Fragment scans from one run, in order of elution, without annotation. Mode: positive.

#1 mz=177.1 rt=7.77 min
55.9 96
56.9 19
71.9 38
72.9 100
75.7 6
89.9 8
91.0 10
94.8 7
96.9 36
97.9 5
117.9 17
149.0 16
158.9 2

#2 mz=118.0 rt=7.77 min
55.0 4
55.9 46
57.0 5
57.9 10
58.0 48
58.9 4
59.0 8
59.9 16
59.9 5
71.9 29
72.0 10
72.9 100
76.9 26
89.9 15
118.0 39

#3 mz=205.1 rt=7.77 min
55.9 73
56.9 59
72.9 100
91.0 56

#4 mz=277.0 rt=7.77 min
277.0 100

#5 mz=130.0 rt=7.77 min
55.9 15
56.0 51
59.9 74
60.9 11
61.0 21
72.9 52
84.0 100
84.0 38
100.9 69

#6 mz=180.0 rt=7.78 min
180.0 100

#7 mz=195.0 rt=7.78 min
55.0 100
55.9 45
58.9 34
70.0 25

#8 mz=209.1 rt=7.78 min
71.9 12
72.9 7
132.8 83
149.8 100
150.8 13
167.8 26
177.8 10
177.8 2
177.8 7
190.8 15
209.0 8
209.1 13

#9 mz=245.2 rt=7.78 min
55.0 100

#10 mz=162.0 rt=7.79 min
57.9 100
58.9 45
62.9 31
72.9 50
77.0 43
89.0 9
89.9 28
98.9 58

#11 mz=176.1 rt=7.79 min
55.9 100
56.9 34
72.9 63

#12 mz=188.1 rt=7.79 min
55.9 92
56.9 12
57.9 35
65.0 49
73.9 40
98.9 46
100.9 100
106.0 16
129.8 17

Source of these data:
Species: Homo sapiens
Acquired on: ABI Sciex 5600 TripleTOF
Preparation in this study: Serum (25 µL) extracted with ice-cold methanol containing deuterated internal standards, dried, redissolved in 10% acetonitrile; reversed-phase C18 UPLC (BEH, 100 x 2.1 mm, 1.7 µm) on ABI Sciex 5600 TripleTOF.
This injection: treatment: standardized isocaloric diet; time: 4 weeks on diet; method: reversed phase C18 UPLC, ABI Sciex 5600 TripleTOF; material: serum; diluted factor: 2.5
Study: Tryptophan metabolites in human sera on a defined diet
